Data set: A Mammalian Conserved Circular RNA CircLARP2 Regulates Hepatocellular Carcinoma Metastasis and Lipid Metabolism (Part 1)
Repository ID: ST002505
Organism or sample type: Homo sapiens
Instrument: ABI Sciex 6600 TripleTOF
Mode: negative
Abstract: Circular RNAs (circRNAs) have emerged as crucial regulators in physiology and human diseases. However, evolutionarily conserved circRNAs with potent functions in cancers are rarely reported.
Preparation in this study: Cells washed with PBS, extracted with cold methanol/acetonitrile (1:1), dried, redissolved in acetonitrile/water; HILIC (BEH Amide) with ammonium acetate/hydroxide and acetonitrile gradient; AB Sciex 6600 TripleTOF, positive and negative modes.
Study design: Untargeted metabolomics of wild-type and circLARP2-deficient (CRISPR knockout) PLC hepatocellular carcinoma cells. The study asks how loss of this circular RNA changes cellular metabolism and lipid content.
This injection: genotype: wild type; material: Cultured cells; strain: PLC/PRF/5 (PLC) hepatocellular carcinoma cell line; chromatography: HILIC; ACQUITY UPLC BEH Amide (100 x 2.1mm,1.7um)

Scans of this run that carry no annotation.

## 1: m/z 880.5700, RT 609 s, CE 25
strong (>30%): 112.985 331.265 253.218 820.586 281.250
medium (5-30%): 359.298 279.232
weak (<5%): 305.251 834.539 111.052 575.483 144.122

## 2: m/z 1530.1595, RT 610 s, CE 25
strong (>30%): 253.218 303.234 752.562 702.544 279.234
medium (5-30%): 301.219 726.549 728.569 764.528 283.265 466.330 99.474 97.326 391.295 213.702 101.081 107.082 175.672 465.441 83.560 169.302 82.098

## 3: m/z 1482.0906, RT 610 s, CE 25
strong (>30%): 301.218 279.233 764.528 283.266 253.219 281.249
medium (5-30%): 740.525 714.503 257.229 254.221 303.235 703.556 702.547 468.573 140.011

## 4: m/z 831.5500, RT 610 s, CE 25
strong (>30%): 112.985
medium (5-30%): 771.569 281.248 580.442 253.220 306.746

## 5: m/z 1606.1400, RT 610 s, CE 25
strong (>30%): 888.573 887.569 303.234 305.247
medium (5-30%): 283.267 241.013 778.580 752.561 329.250 419.258 306.253 581.317 202.578 592.008 217.822 284.273 279.235 301.865 746.789 162.754 132.948 78.959 161.236

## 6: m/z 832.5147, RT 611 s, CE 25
strong (>30%): 301.218 764.525 283.266
medium (5-30%): 112.985 257.230 303.233 329.251 301.256 281.251
weak (<5%): 255.235 674.282 473.894 106.067 259.851 176.019 137.884

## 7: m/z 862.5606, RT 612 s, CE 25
strong (>30%): 329.250 802.577
medium (5-30%): 327.235 490.334 283.265 152.995 301.900 862.555 419.261 775.529 355.265
weak (<5%): 78.958 437.269 285.262 303.234 472.322 186.993 781.652 492.342 328.162 170.105 743.992

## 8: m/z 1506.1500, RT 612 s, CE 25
strong (>30%): 253.218 301.219 728.555 764.526 702.547 279.234
medium (5-30%): 283.264 281.250 727.558 480.314 464.326 433.043 704.553 327.232 411.036 182.325

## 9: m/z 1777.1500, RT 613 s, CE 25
strong (>30%): 887.569 888.572 241.012 305.250
medium (5-30%): 283.265 581.314 306.253 419.260 284.269 78.958 152.995 223.002 582.315
weak (<5%): 297.040 420.262 1563.539 83.069 1602.337 975.664 206.274 199.384 119.541 180.178 78.975

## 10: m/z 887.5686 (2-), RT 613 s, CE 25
strong (>30%): 887.569
medium (5-30%): 305.250 241.012 283.265 419.258 581.312 152.995 223.001
weak (<5%): 306.253 78.958 297.039 582.315 599.324 284.268 420.260 603.297 441.243 259.024 437.268 315.052 283.229 242.015 181.260 909.191 442.245 576.785 600.326 1768.434

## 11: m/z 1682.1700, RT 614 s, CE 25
strong (>30%): 887.568 888.572 305.250 241.012 283.266
medium (5-30%): 581.310 78.958 152.996 419.261 306.258 1106.736 223.002 1216.479 420.256 287.450 293.453 272.689 94.847 151.920 107.068

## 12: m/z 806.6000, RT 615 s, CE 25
strong (>30%): 271.229
medium (5-30%): 746.571 330.253 329.251 806.593 281.249 331.257 256.238 255.235 282.252
weak (<5%): 267.235 269.248 303.233 295.265 225.224 602.986 93.002

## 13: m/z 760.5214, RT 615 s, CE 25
strong (>30%): 253.218 700.532
medium (5-30%): 327.234 255.234 464.316 760.528 152.995 673.486
weak (<5%): 391.225 283.244 78.958 281.249 450.301 446.306 419.258 409.237 227.202 417.246 329.249 432.291 301.219

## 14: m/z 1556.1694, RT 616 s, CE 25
strong (>30%): 303.234 253.219 722.519
medium (5-30%): 702.549 778.579 279.234 436.284 303.270 329.248 587.252 191.365 728.557 259.244 1448.700 326.366 79.744

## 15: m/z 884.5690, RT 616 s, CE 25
strong (>30%): 112.985
medium (5-30%): 838.488 281.250 355.268 712.545 303.135 881.312 131.024

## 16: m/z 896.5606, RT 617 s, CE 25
strong (>30%): 112.985
medium (5-30%): 829.766 481.270 463.333 402.788 274.098 134.922

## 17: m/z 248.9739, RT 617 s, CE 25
strong (>30%): 248.974
weak (<5%): 228.865

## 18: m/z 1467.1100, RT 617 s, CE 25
strong (>30%): 303.234 304.236
medium (5-30%): 723.521 253.217 722.517 301.903 436.285 881.752 672.496 303.274 259.247 254.223 170.980
weak (<5%): 223.981 767.471

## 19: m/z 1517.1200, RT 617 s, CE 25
strong (>30%): 303.234
medium (5-30%): 723.517 722.516 304.237 436.285 1234.543 481.860 989.630 329.256 75.218 77.895

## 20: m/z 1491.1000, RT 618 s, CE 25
strong (>30%): 303.234 304.237 722.509
medium (5-30%): 723.520 281.251 253.217 305.250 1454.601 436.282 259.246 1207.461 437.291 306.253 302.009 653.902 123.022 189.082

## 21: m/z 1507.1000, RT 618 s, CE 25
strong (>30%): 303.234 253.218
medium (5-30%): 722.515 304.237 723.519 436.286 254.220 672.501 673.504 437.290 418.274 259.243
weak (<5%): 301.959 227.201 557.853 703.571 358.698 370.019 946.690 411.297 392.427 332.214 143.818

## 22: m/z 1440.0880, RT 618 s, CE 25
strong (>30%): 303.234 722.517
medium (5-30%): 436.282 253.218 259.245
weak (<5%): 418.275 672.504 304.236 722.656 196.039 888.919 941.357 558.258 1167.654 110.919

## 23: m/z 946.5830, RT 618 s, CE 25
strong (>30%): 112.985
medium (5-30%): 902.286 196.140 365.409

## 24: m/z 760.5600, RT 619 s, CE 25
strong (>30%): 327.234 253.218 283.243 450.301
medium (5-30%): 700.532 432.290 255.234 464.316 229.196 673.484
weak (<5%): 196.038 152.995 140.011 78.958 391.227 281.249 446.306 341.251 329.250 191.180 249.185 177.164 419.257 297.222 121.102 117.070

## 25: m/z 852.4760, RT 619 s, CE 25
strong (>30%): 852.474 520.237 303.233
medium (5-30%): 433.192 223.964 164.927 792.575 436.284 331.264 329.249
weak (<5%): 96.874 104.947 126.069 75.988

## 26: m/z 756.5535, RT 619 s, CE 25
strong (>30%): 281.250 267.234 279.234 255.234 293.250 756.558
medium (5-30%): 269.250 253.217 168.043 224.070
weak (<5%): 492.309 295.268 506.325 307.265 494.324 283.265 181.017 280.238 241.219 78.959

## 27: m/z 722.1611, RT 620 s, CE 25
strong (>30%): 303.234
medium (5-30%): 436.285 259.244
weak (<5%): 418.275 140.011 196.038 205.196

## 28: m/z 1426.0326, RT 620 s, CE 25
strong (>30%): 303.234 267.234 722.518
medium (5-30%): 702.506 253.218 436.286 281.249 255.233 259.244 301.949
weak (<5%): 269.250 982.927 127.935 922.162 304.235 938.831

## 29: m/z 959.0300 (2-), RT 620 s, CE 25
strong (>30%): 959.023 290.090
medium (5-30%): 87.008 301.952 142.051 174.957 1814.035 792.370 112.291 239.863 545.461

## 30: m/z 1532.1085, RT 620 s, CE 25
strong (>30%): 303.234 722.517 329.250
medium (5-30%): 253.218 748.533 436.285 418.275 259.246 78.958 672.505
weak (<5%): 279.236 217.825 148.696 576.592 1051.523 229.590 206.806 236.025 355.590 79.075 140.011 102.238 82.672 349.709 86.220 109.877
